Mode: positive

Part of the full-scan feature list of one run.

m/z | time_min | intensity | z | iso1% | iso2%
158.960 | 0.14 | 6.4e1 | - | - | -
158.962 | 0.40 | 6.5e1 | - | - | -
146.163 | 0.68 | 7.0e1 | - | - | -
128.020 | 0.70 | 1.6e2 | - | - | -
410.920 | 0.70 | 8.4e1 | - | - | -
215.915 | 0.70 | 6.2e1 | - | - | -
109.998 | 0.71 | 8.0e2 | - | - | -
223.986 | 0.71 | 4.9e2 | - | - | -
182.960 | 0.71 | 4.0e2 | - | - | -
640.880 | 0.71 | 3.3e2 | - | - | -
112.006 | 0.71 | 2.8e2 | - | - | -
638.877 | 0.71 | 2.6e2 | - | - | -
641.876 | 0.71 | 2.3e2 | - | - | -
642.870 | 0.71 | 2.2e2 | - | - | -
669.834 | 0.71 | 2.2e2 | - | - | -
670.833 | 0.71 | 2.0e2 | - | - | -
225.987 | 0.71 | 1.7e2 | - | - | -
268.948 | 0.71 | 1.5e2 | - | - | -
183.964 | 0.71 | 1.3e2 | - | - | -
526.899 | 0.71 | 8.7e1 | - | - | -
445.835 | 0.71 | 7.1e1 | - | - | -
674.816 | 0.71 | 6.8e1 | - | - | -
269.950 | 0.71 | 6.8e1 | - | - | -
612.889 | 0.71 | 6.3e1 | - | - | -
200.970 | 0.72 | 3.6e2 | - | - | -
213.914 | 0.72 | 2.6e2 | - | - | -
254.940 | 0.72 | 2.5e2 | - | - | -
671.831 | 0.72 | 2.3e2 | 1 | 70 | -
639.879 | 0.72 | 2.3e2 | - | - | -
382.926 | 0.72 | 2.2e2 | - | - | -
413.880 | 0.72 | 2.2e2 | - | - | -
243.019 | 0.72 | 1.5e2 | - | - | -
384.927 | 0.72 | 1.5e2 | - | - | -
214.913 | 0.72 | 1.4e2 | - | - | -
643.865 | 0.72 | 1.3e2 | - | - | -
414.886 | 0.72 | 1.3e2 | - | - | -
202.971 | 0.72 | 1.3e2 | - | - | -
299.901 | 0.72 | 1.1e2 | - | - | -
112.968 | 0.72 | 1.0e2 | - | - | -
644.853 | 0.72 | 8.2e1 | - | - | -
702.779 | 0.72 | 7.8e1 | - | - | -
300.901 | 0.72 | 7.0e1 | - | - | -
703.780 | 0.72 | 5.9e1 | 1 | 67 | -
111.008 | 0.73 | 3.0e2 | - | - | -
140.961 | 0.73 | 2.7e2 | - | - | -
129.037 | 0.73 | 2.6e2 | 1 | 17 | 16
224.990 | 0.73 | 1.8e2 | - | - | -
114.988 | 0.73 | 1.8e2 | 1 | 17 | -
184.960 | 0.73 | 1.5e2 | - | - | -
151.035 | 0.73 | 1.2e2 | - | - | -
444.831 | 0.73 | 1.2e2 | - | - | -
415.873 | 0.73 | 1.2e2 | - | - | -
201.974 | 0.73 | 1.1e2 | - | - | -
170.065 | 0.73 | 8.6e1 | - | - | -
270.945 | 0.73 | 7.4e1 | - | - | -
700.793 | 0.73 | 6.3e1 | - | - | -
255.941 | 0.74 | 1.1e2 | - | - | -
524.900 | 0.74 | 7.7e1 | - | - | -
322.862 | 0.76 | 4.3e2 | - | - | -
351.818 | 0.76 | 3.0e2 | - | - | -
472.813 | 0.76 | 7.4e1 | - | - | -
544.726 | 0.78 | 4.0e2 | - | - | -
274.872 | 0.78 | 2.1e2 | - | - | -
442.794 | 0.78 | 1.5e2 | - | - | -
444.793 | 0.78 | 7.7e1 | - | - | -
190.912 | 0.78 | 7.6e1 | - | - | -
462.763 | 0.78 | 7.0e1 | - | - | -
778.634 | 0.78 | 6.8e1 | - | - | -
542.727 | 0.79 | 7.2e2 | - | - | -
632.648 | 0.79 | 3.9e2 | - | - | -
716.610 | 0.79 | 3.5e2 | - | - | -
718.602 | 0.79 | 2.5e2 | - | - | -
634.647 | 0.79 | 2.3e2 | - | - | -
800.566 | 0.79 | 1.9e2 | - | - | -
550.687 | 0.79 | 1.6e2 | - | - | -
702.632 | 0.79 | 1.0e2 | - | - | -
868.552 | 0.79 | 1.0e2 | - | - | -
870.546 | 0.79 | 1.0e2 | - | - | -
1054.442 | 0.79 | 9.8e1 | - | - | -
364.798 | 0.79 | 9.1e1 | - | - | -
1136.410 | 0.79 | 8.8e1 | - | - | -
290.842 | 0.79 | 2.7e3 | - | - | -
206.878 | 0.79 | 1.7e3 | - | - | -
122.921 | 0.79 | 1.0e3 | - | - | -
292.845 | 0.79 | 9.0e2 | - | - | -
458.766 | 0.79 | 6.0e2 | - | - | -
208.884 | 0.79 | 5.3e2 | - | - | -
460.766 | 0.79 | 2.7e2 | - | - | -
124.924 | 0.79 | 2.2e2 | - | - | -
374.808 | 0.79 | 1.4e2 | - | - | -
968.488 | 0.79 | 1.3e2 | - | - | -
291.853 | 0.79 | 1.2e2 | - | - | -
980.468 | 0.79 | 6.7e1 | - | - | -
982.465 | 0.80 | 6.2e1 | - | - | -
208.973 | 0.81 | 7.5e2 | - | - | -
112.896 | 0.81 | 3.9e2 | - | - | -
175.120 | 0.82 | 1.4e2 | - | - | -
185.032 | 0.83 | 6.1e2 | - | - | -
171.015 | 0.83 | 4.3e2 | - | - | -
340.801 | 0.83 | 1.4e2 | - | - | -
